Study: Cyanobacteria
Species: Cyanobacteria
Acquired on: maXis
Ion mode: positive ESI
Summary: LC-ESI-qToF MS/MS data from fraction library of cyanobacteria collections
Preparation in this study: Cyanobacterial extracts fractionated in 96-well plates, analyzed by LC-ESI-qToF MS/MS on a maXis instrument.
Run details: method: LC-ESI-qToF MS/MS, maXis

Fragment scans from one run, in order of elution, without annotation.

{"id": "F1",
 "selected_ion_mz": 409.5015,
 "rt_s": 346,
 "mz_values": [105.0969,111.0437,128.0716,135.0808,140.1071,141.1097,182.1230,187.0222,207.2177,209.0035,218.0483,221.9915,223.9873,224.9894,231.0803,238.1358,239.1365,250.1432,251.1467,267.1052,268.1901,269.1913,269.2325,270.1961,283.1804,306.1647,347.2262,355.6688,373.1385,378.2229,389.7013,395.3259,397.7315,403.2038,407.0070,407.2935],
 "intensity_values": [12,30,45,20,11,12,15,12,14,11,16,24,40,18,15,15,18,56,22,17,100,26,13,15,13,11,16,13,11,19,12,11,13,12,22,36]}

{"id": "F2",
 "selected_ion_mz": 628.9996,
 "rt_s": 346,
 "mz_values": [135.0877,150.9741,156.9898,161.0933,192.0278,205.0547,210.1489,234.0686,258.2769,260.1803,265.1669,268.0674,270.1813,288.9261,324.3543,337.1412,338.1578,340.1737,348.2339,361.0399,363.1380,384.1950,384.2224,386.0463,386.0854,406.1463,417.1656,422.0905,437.3297,455.1162,495.1992,516.2420,517.3363,609.3011,610.3043,624.4866],
 "intensity_values": [59,50,47,48,57,65,80,42,42,51,55,80,54,49,44,62,47,42,49,55,48,49,54,50,44,42,54,47,49,43,51,100,86,49,76,44]}

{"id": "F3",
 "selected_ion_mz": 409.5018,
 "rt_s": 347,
 "mz_values": [97.9926,99.0435,111.0436,128.0709,134.0922,141.1051,142.0890,150.0390,179.1487,197.0326,200.0388,206.1621,210.0811,217.0642,219.0508,221.9951,223.9821,231.0836,249.0936,249.1666,250.1443,251.1458,259.0934,267.1017,268.1920,321.1437,322.1574,326.1132,328.1289,335.2949,348.2490,379.1408,402.2095,403.1939,406.9994,407.2941],
 "intensity_values": [24,11,33,74,11,13,28,11,12,11,11,17,16,11,12,12,12,20,24,13,80,16,11,27,100,17,11,12,11,12,20,15,11,23,15,20]}

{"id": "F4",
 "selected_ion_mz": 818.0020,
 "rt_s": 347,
 "mz_values": [268.9659,269.1585,281.1313,281.2548,364.1325,379.2881,380.1839,397.2953,398.3233,409.6878,410.1996,424.7034,429.2748,430.1429,446.9717,454.1956,475.1341,490.1877,524.8767,699.5152,706.3197,710.4960,715.3719,720.4668,731.0182,732.2671,743.3812,745.3562,749.3593,760.2653,795.8698,816.4471],
 "intensity_values": [14,16,12,14,16,16,15,12,20,16,16,14,15,16,18,12,15,16,13,15,13,13,15,14,17,12,16,9,13,14,12,100]}

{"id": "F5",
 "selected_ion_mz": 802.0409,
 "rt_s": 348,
 "mz_values": [274.1397,438.1992,456.2108,569.2968,694.3375,695.3425,727.4008,728.4045,781.4542],
 "intensity_values": [42,63,30,35,70,31,100,56,25]}

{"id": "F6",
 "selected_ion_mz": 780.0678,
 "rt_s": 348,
 "mz_values": [170.1177,180.1031,181.1044,198.1137,199.1161,206.1515,211.1426,214.1445,215.1487,224.1614,283.2020,284.2057,293.1875,294.1870,311.1954,312.1970,359.1969,360.1995,444.2831,445.2855,472.2818,473.2827,529.3010,530.3035,778.4120],
 "intensity_values": [10,8,2,14,3,2,2,34,5,3,100,17,7,2,24,5,13,3,7,2,30,12,2,2,4]}

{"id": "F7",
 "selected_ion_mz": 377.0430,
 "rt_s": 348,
 "mz_values": [113.0946,120.0735,121.1072,123.0798,135.0392,136.0796,143.0836,151.0793,199.8839,229.1229,251.1086,306.9071,316.1735,344.2679,348.2856,356.3437,375.1308],
 "intensity_values": [51,48,56,51,66,65,46,63,57,46,52,63,57,57,100,49,65]}

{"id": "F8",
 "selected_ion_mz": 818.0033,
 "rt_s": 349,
 "mz_values": [198.1124,217.0993,227.2020,283.0834,283.2006,328.1288,337.1158,373.1772,397.2833,401.2800,404.6959,409.6958,429.2764,431.1422,435.2845,454.1746,475.1514,500.5526,529.0157,539.2451,571.7765,587.2462,590.2838,605.2117,694.3190,694.3819,710.3686,716.4019,743.4064,780.4449,792.4372,804.8726,816.4519,817.9910],
 "intensity_values": [25,21,28,28,29,33,25,29,25,33,35,24,49,30,23,21,27,32,22,23,27,27,27,29,22,23,23,21,33,20,27,22,100,22]}

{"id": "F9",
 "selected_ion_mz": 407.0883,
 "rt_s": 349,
 "mz_values": [60.9759,97.9925,107.0833,108.0866,111.0445,128.0718,129.0750,131.0564,132.1020,134.1030,142.0863,158.0239,162.0268,169.1356,190.0034,200.0417,206.0488,210.0810,211.1382,220.0284,222.1456,234.0474,234.1357,239.1043,249.0811,250.1458,261.0576,266.0396,267.1221,268.1929,335.1746,356.1596,372.6852,377.1747,403.1860,403.2878],
 "intensity_values": [22,23,27,28,67,100,40,30,22,33,74,26,25,24,27,28,40,23,24,23,25,23,28,27,36,60,26,26,27,51,23,27,28,26,40,25]}

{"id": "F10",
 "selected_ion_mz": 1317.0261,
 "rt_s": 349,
 "mz_values": [802.4344,803.4370,804.4402,805.4426],
 "intensity_values": [100,46,16,3]}

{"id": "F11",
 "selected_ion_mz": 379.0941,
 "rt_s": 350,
 "mz_values": [161.0426,164.1080,167.1044,215.1883,248.1305,295.1872,301.1772,307.2030,311.1292,318.2075,319.0886,331.1708,333.1703,335.2068,336.0563,337.2065,340.0705,345.2687,348.2946,361.7129,377.2310],
 "intensity_values": [12,14,11,12,12,10,9,16,10,15,14,10,12,10,11,10,13,10,20,11,100]}

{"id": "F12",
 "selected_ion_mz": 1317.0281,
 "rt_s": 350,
 "mz_values": [802.4343,803.4363,804.4365,805.4359],
 "intensity_values": [100,45,16,3]}

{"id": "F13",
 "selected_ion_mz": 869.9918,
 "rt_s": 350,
 "mz_values": [134.0970,172.0884,267.1017,273.1226,274.1306,290.1042,302.1589,333.2057,359.1889,394.9891,406.1618,408.1617,457.1857,480.2623,481.2566,513.2321,536.2820,554.6640,569.2846,616.2721,665.8516,689.3552,706.3735,721.8818,728.3986,740.4529,766.5656,781.4820,782.4763,802.4329,803.4326,804.4285,805.4559,824.4158,826.4127,867.3923],
 "intensity_values": [5,4,4,6,4,4,6,4,4,4,4,6,5,5,5,4,5,4,5,5,4,4,4,4,4,4,5,5,5,100,67,16,5,7,5,4]}

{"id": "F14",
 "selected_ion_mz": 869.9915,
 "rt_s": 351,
 "mz_values": [173.0715,205.0431,224.2057,245.1115,252.1564,341.1064,344.1050,360.2082,406.0938,409.6953,424.2026,438.1928,448.1204,529.2897,535.2820,537.3004,540.2939,550.2717,558.3074,570.2967,613.1735,634.6380,651.3063,729.4144,750.3097,780.4444,800.9523,802.4320,802.9982,803.4371,804.4427,804.5919,814.3341,823.3721,825.4807,867.4103],
 "intensity_values": [5,5,4,5,8,4,4,4,4,5,5,6,6,5,11,4,7,6,4,5,4,5,4,5,5,11,4,100,4,57,20,4,4,6,4,7]}

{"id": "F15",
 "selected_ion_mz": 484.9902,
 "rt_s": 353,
 "mz_values": [148.0733,149.0824,151.1038,155.9890,175.1331,181.1306,189.9732,193.1437,205.1263,206.1492,206.1763,228.8849,247.1318,262.2067,265.1508,273.2256,278.2555,295.1603,295.1911,313.2889,327.1021,345.2471,346.2499,363.6768,373.2799,405.3034,406.1825,441.2968,450.2484,451.2820,464.2690,466.7552,482.0455,482.1964,482.2649,483.3193],
 "intensity_values": [30,29,29,32,37,42,29,32,79,57,29,28,30,54,32,28,28,34,30,28,28,34,46,30,100,37,29,31,28,34,34,28,35,28,28,30]}

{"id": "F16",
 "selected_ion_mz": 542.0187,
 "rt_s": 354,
 "mz_values": [91.0512,103.0322,107.0524,107.0853,124.0465,125.0192,134.0972,135.0821,155.0681,162.0889,166.0874,167.1098,190.0896,191.0680,208.0977,209.0380,215.0835,286.0884,286.1689,301.1016,305.1003,306.0868,383.9681,385.9656,386.9713,387.9569,400.1603,458.2507,509.9961,510.2613,511.2638,512.2590,513.2629,524.2805,539.1708,539.2404],
 "intensity_values": [5,6,5,5,5,5,5,5,6,6,5,5,10,6,7,8,6,9,5,5,8,5,7,25,7,7,5,5,5,100,47,37,11,5,6,6]}

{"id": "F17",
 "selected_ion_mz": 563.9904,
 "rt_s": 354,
 "mz_values": [100.1108,108.0058,119.0897,134.0968,161.1009,195.0901,199.1164,205.0889,206.1505,218.1184,218.1738,219.1289,246.1133,247.1148,260.2057,265.0924,293.0987,318.1619,319.1659,338.2896,347.2727,357.1630,375.2059,383.2477,407.1923,412.7143,419.6897,447.2491,479.2727,483.3158,543.7881,560.2941,561.3357,561.3979,561.9999,563.9929],
 "intensity_values": [31,16,14,71,14,13,18,14,14,51,15,15,100,17,14,16,13,15,19,15,14,13,14,16,30,14,14,15,14,14,16,14,22,18,18,14]}

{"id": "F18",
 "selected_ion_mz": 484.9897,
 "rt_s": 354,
 "mz_values": [121.0502,125.0304,151.0971,164.0997,171.0198,176.1062,178.1193,195.1415,201.1041,205.1259,206.1019,206.1517,211.1381,219.1774,234.1783,235.1957,245.1117,262.2062,271.1209,276.2283,282.2769,312.1239,312.2013,331.1712,369.2046,373.2794,374.2808,387.2556,395.2586,409.6969,427.3033,441.2925,443.1716,451.2755,454.2462,483.2223],
 "intensity_values": [26,29,32,38,29,61,59,28,46,29,28,43,33,29,27,32,29,29,28,76,26,27,26,33,28,100,83,33,34,28,27,28,29,34,31,33]}

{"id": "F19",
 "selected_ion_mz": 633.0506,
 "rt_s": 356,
 "mz_values": [132.0791,209.8906,237.0284,242.9230,248.1935,250.1003,258.1426,275.0081,288.1587,297.1844,310.1544,321.1746,334.1841,337.1740,341.1728,346.0610,347.1874,380.8358,381.1233,419.1964,426.2179,435.2303,438.2374,439.3588,502.4063,547.3209,564.2676,565.2764,569.1000,572.9808,586.9132,596.3674,598.4201,601.3399,626.5024,631.3004],
 "intensity_values": [62,51,58,54,62,49,60,51,54,49,65,67,51,55,59,59,69,64,50,64,49,69,50,60,55,51,100,54,54,60,50,76,50,51,49,86]}

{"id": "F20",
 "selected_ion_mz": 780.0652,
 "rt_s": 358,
 "mz_values": [62.9624,136.0818,141.0530,157.9987,170.1204,199.1086,207.1060,212.0731,214.1425,215.1515,283.2042,284.2088,288.9227,309.0374,311.2026,320.2454,321.2433,325.2186,351.2607,359.1953,380.3000,395.4168,440.2311,444.2783,457.1691,463.2873,472.2737,473.3091,518.7434,530.3253,581.1416,597.8116,637.3135,698.1362,767.7846,778.4252],
 "intensity_values": [12,16,12,11,16,11,11,11,24,15,54,35,11,14,36,12,13,15,11,16,14,11,11,15,18,12,26,12,13,12,12,14,12,11,13,100]}

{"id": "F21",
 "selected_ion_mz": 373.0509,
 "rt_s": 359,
 "mz_values": [121.0106,122.0967,129.0498,143.1047,175.1090,178.8900,184.9647,187.9620,192.1378,196.1810,261.1406,264.1595,279.0090,280.0339,280.1005,290.1447,302.1519,312.1550,313.2143,318.2819,321.0003,324.3430,331.0982,332.8896,333.9180,339.2927,340.1658,340.2906,354.3395,356.2922,357.2985,364.7015,370.2646,371.1613,371.2165,371.2819],
 "intensity_values": [26,30,28,25,27,31,37,42,44,33,26,27,26,37,29,27,38,32,33,32,28,27,29,37,28,29,33,27,39,100,52,30,83,50,33,59]}

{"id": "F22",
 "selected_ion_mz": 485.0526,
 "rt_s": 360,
 "mz_values": [49.0568,104.9886,123.0817,127.0545,153.0571,181.0981,192.1019,193.0852,195.0703,222.9111,223.1905,228.0752,231.0514,239.0915,243.1522,278.2111,279.2052,290.1685,322.1674,330.1790,333.2600,372.6767,388.2391,401.1754,405.3078,411.7236,421.2765,442.2789,450.3346,452.5122,453.2606,454.2688,460.2075,477.7873,483.2449,483.2917],
 "intensity_values": [42,47,38,54,42,38,92,59,45,37,42,43,42,46,50,36,47,41,42,40,46,41,44,50,49,38,37,39,39,43,100,55,38,39,38,80]}

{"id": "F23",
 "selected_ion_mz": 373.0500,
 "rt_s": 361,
 "mz_values": [107.0687,109.0985,130.9947,168.9568,169.0784,170.1281,183.0614,191.0718,203.0134,241.1115,249.1191,267.0789,270.9175,276.2701,293.2178,294.2341,304.8982,305.1971,315.0892,315.2218,326.9074,345.2688,354.3173,355.1982,356.2886,357.3073,371.1615,371.2811],
 "intensity_values": [51,53,41,43,48,44,44,44,48,44,54,43,47,44,47,54,43,61,44,48,60,43,48,55,55,91,83,100]}

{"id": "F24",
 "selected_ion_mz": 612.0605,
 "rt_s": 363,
 "mz_values": [111.0447,111.0783,132.0847,134.0959,140.8641,158.1030,160.0785,171.1059,182.9244,186.0873,201.1187,220.1657,221.1828,229.1113,230.1144,230.1544,243.1289,244.1376,258.1484,259.1526,260.1530,266.1803,276.1658,287.1565,312.1804,351.1707,355.2214,356.2199,418.2398,424.9784,452.1960,498.2579,518.2183,524.3257,610.3442,610.4266],
 "intensity_values": [3,3,3,8,3,4,3,3,3,3,5,5,3,9,5,3,3,4,100,27,6,4,5,3,3,3,39,4,3,4,3,3,3,3,3,3]}

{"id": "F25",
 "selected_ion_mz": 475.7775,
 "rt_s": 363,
 "mz_values": [117.0742,130.0673,153.0919,165.1272,167.0534,195.1209,202.1866,218.1152,244.1283,265.1574,275.1735,304.1139,310.1337,335.2221,347.1655,358.3039,373.2158,382.4147,392.9201,407.7365,415.3267,429.3732,431.9569,441.7612,442.0625,446.2358,457.3508,458.3747,461.2511,461.7598,472.7729,473.2072,473.2541,473.3421,474.0146,474.2757],
 "intensity_values": [12,10,8,13,10,9,9,10,9,8,10,8,11,10,9,8,8,8,10,10,9,8,8,10,8,9,10,9,8,8,10,17,24,12,100,8]}

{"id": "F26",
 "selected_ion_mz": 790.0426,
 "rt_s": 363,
 "mz_values": [179.1115,215.1187,226.9501,247.2022,263.1417,274.1414,279.1694,291.0921,322.1218,340.1887,363.1080,365.2196,387.2333,388.2333,418.2236,427.2071,460.9348,482.0482,487.1742,500.3260,512.2463,518.3361,526.3291,527.3145,542.2396,545.1400,607.3339,643.0598,648.3345,657.1717,682.3693,686.3137,690.3533,714.8635,716.4202,757.3380],
 "intensity_values": [45,47,59,52,44,100,56,62,47,53,44,45,50,66,50,50,44,66,44,57,52,44,44,44,51,45,47,47,58,44,45,59,45,60,48,49]}

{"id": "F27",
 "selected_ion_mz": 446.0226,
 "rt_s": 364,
 "mz_values": [133.0600,147.1207,158.9736,165.1041,185.0841,192.0666,198.1797,229.0085,237.1665,238.1207,239.0644,254.9997,269.2076,270.9410,316.1949,331.1317,331.9434,335.2658,336.1738,336.8711,357.1671,379.2845,380.8945,384.1447,389.2881,394.2428,404.6841,407.6602,426.2964,428.8973,443.7755,444.0769,444.2508,444.3125],
 "intensity_values": [58,87,72,60,57,100,69,54,58,66,76,63,63,55,52,76,63,52,60,67,66,45,87,93,48,55,72,66,58,66,58,58,100,48]}

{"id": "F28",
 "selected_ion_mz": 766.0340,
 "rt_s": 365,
 "mz_values": [109.1008,139.0864,195.9977,201.0901,235.1511,242.1237,259.1512,270.1326,281.1303,289.2412,293.2524,313.2857,363.2864,395.3119,410.1998,411.3212,431.1922,432.3708,433.2438,460.3028,523.9473,542.0915,548.3208,601.2334,611.2593,626.2959,634.3499,642.2828,664.4014,691.3856,692.3835,693.4099,699.7684,763.2892,764.1505,764.3902],
 "intensity_values": [39,43,39,42,46,58,39,51,46,48,48,40,41,41,50,41,42,41,75,44,41,40,66,46,48,57,53,75,49,100,87,43,48,47,41,42]}

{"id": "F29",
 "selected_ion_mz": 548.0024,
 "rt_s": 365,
 "mz_values": [123.0512,129.0932,147.0918,153.1092,162.0548,175.1464,179.1089,187.0306,203.1074,214.0838,240.1335,252.9002,257.1591,258.0630,290.1422,291.2145,324.2221,338.0485,370.1426,391.8676,396.7007,398.2521,421.1674,422.0052,446.0132,447.9360,468.8564,471.2468,474.0165,480.9086,488.2586,490.2572,491.2549,514.2574,525.6114,545.7165],
 "intensity_values": [38,51,43,46,48,43,46,50,37,52,38,36,44,46,48,38,38,38,42,47,39,44,47,41,50,42,43,39,43,44,100,43,36,51,40,49]}

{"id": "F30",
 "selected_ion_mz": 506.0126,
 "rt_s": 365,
 "mz_values": [131.0725,138.0907,145.0976,159.0464,164.1066,174.0904,177.0744,195.1794,208.1702,210.1620,231.0763,291.2077,317.2292,320.0215,324.2292,350.1944,370.1464,375.1254,382.2631,391.2730,403.1602,416.1790,425.2271,437.1638,439.8018,442.2007,443.1429,467.3106,469.2098,470.2863,486.3532,488.2556,496.8065,503.2620,504.2963,504.3573],
 "intensity_values": [49,59,64,48,55,62,55,69,61,58,51,48,65,59,75,64,51,55,62,49,59,69,74,51,64,52,52,60,65,90,49,60,64,51,60,100]}

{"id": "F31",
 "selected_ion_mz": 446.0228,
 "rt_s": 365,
 "mz_values": [146.1036,173.0195,174.1050,175.1438,194.9375,217.0497,221.0467,229.0508,230.0791,231.0975,243.1374,244.1501,246.1881,271.1737,293.2183,310.2706,323.9534,340.1338,346.1503,348.6765,362.1228,364.6646,365.1817,369.2433,384.2931,398.4825,419.1807,425.3602,427.6825,429.3634,443.0800,443.3011,444.0706,444.2556],
 "intensity_values": [29,37,36,26,25,29,39,30,32,32,28,29,24,41,29,24,27,25,24,29,34,31,27,30,24,37,26,38,26,27,30,33,23,100]}

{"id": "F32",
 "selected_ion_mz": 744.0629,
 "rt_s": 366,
 "mz_values": [124.1108,126.0585,134.0983,134.9629,135.1062,162.0901,162.1332,163.0925,172.1174,190.0866,215.1536,222.1831,237.1297,259.1484,265.1120,280.0012,288.1405,322.8937,334.1900,369.1780,386.1482,387.0482,387.2417,387.3576,391.1585,420.2253,421.2324,451.3455,458.3109,483.2944,486.3047,507.2763,553.3767,577.7645,634.3494,697.7739],
 "intensity_values": [28,54,100,30,22,36,24,22,23,57,23,65,22,71,22,23,26,23,32,22,24,22,30,27,25,58,56,24,44,26,40,34,28,22,42,22]}

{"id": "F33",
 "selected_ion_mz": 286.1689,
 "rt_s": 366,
 "mz_values": [144.0948,177.1273,205.0804,212.1718,217.0524,219.0243,220.0446,229.1229,235.1356,236.9182,256.9929,265.9000,268.3004,284.2933],
 "intensity_values": [51,43,38,44,40,50,36,38,39,52,39,37,36,100]}

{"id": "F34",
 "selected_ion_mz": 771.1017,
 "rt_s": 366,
 "mz_values": [119.0745,134.0961,162.0871,228.1599,243.1341,252.1915,263.1616,279.1626,281.1313,377.2326,407.2141,420.2379,421.2284,459.0991,496.3359,498.8887,539.8367,549.3023,564.2906,579.7036,628.2924,643.2974,648.4254,664.3923,691.3832,692.3890,693.3956,700.3489,740.2159,765.7642,766.4128,767.4153,767.5239,768.4160,769.1368,769.4315],
 "intensity_values": [5,13,7,6,6,6,5,5,5,5,6,6,6,6,7,5,5,6,15,6,5,6,6,7,6,10,8,6,6,6,8,100,12,56,5,16]}

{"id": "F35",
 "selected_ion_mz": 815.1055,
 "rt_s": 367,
 "mz_values": [157.0796,191.1381,192.1051,225.1726,226.9470,248.2062,254.1771,304.9751,317.1085,321.2400,336.1299,350.0228,355.2287,367.0778,387.2244,391.2529,392.2693,402.1375,417.8490,447.2283,450.2089,477.2099,486.7128,549.2598,553.1895,575.2797,706.1200,719.0571,724.9341,744.6681,754.5360,760.5505,798.2801,801.3870,810.5353,811.5643],
 "intensity_values": [89,71,75,93,67,75,73,85,64,75,73,98,65,65,65,76,80,100,65,91,84,76,82,65,73,85,58,85,67,82,65,91,65,67,60,85]}

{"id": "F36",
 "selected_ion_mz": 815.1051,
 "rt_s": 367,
 "mz_values": [174.0919,190.1189,195.0320,243.9139,289.1600,299.1815,339.1912,347.0433,347.1100,350.1833,357.3290,391.2376,392.2617,401.2764,404.1960,415.2133,424.9991,451.1684,467.1772,471.8649,481.0221,481.3321,483.2377,487.2447,500.2821,524.1432,556.2884,575.7625,620.3466,634.3522,657.3812,739.3018,772.1707,772.6741,812.2813,812.5469],
 "intensity_values": [45,42,52,49,48,49,45,45,49,51,45,54,61,42,48,42,42,61,46,54,44,61,61,53,46,46,100,68,47,84,44,47,59,59,47,44]}

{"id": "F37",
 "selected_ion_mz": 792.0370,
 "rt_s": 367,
 "mz_values": [147.1208,190.0695,196.1259,203.1074,229.0840,242.1330,265.1414,281.1215,297.1677,297.2192,342.1507,369.1707,388.2319,424.0964,424.2486,444.2581,445.2493,451.2868,457.1699,476.7665,512.2015,527.3010,545.2703,548.3232,560.3021,596.3099,615.3403,648.3652,682.3469,704.3710,721.3855,754.3072,762.7703,788.4208,789.4235,790.4293],
 "intensity_values": [12,13,14,13,12,11,11,12,12,14,14,12,12,12,14,13,23,11,13,11,13,12,12,15,20,13,14,12,14,18,17,12,16,43,36,100]}

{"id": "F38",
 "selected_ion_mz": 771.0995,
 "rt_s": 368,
 "mz_values": [126.0530,134.0956,135.1041,142.0643,162.0928,163.1156,185.0788,190.0882,191.0943,198.1266,229.1442,231.1460,232.1668,259.1448,260.1518,287.1364,412.2743,420.2286,433.2445,436.4109,549.3116,581.3873,627.2957,634.3439,635.3408,651.2264,664.3973,669.7878,692.3817,766.4044,766.4478,767.4180,768.4243,769.3578,769.4215,769.5129],
 "intensity_values": [11,16,8,9,6,6,6,12,6,7,8,6,8,10,10,6,6,23,8,6,6,7,12,12,9,6,6,6,16,10,7,100,77,9,26,6]}

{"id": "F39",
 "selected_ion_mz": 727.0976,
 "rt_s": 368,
 "mz_values": [132.0815,140.1470,155.1055,176.0695,199.0633,227.1992,233.1047,243.1126,363.1840,426.9009,428.2672,433.1616,453.3396,455.0829,457.8978,469.2831,479.2473,481.1138,532.3630,556.2837,618.4594,634.3386,642.3740,713.3907,723.5076,724.3698,724.5169,725.4654,725.5190],
 "intensity_values": [34,41,34,34,34,33,35,35,43,35,33,35,39,37,40,35,36,32,42,36,36,35,41,32,100,25,37,37,31]}

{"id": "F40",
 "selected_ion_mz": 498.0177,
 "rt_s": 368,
 "mz_values": [90.9754,114.0938,127.0773,162.1283,179.0503,188.1073,191.1438,193.1245,224.1973,226.9548,238.2129,246.1663,248.1101,248.1437,256.2229,256.2535,297.0717,299.1540,331.2912,347.0804,347.2287,369.3076,392.1987,417.2638,420.1593,424.2322,431.2212,451.3375,457.0975,471.2382,483.2415,484.2403,486.2611,495.3155,495.3804,496.3802],
 "intensity_values": [36,36,100,26,31,36,34,28,34,40,29,26,28,31,52,28,28,26,30,32,31,54,33,39,30,30,30,28,35,28,47,32,26,31,72,28]}
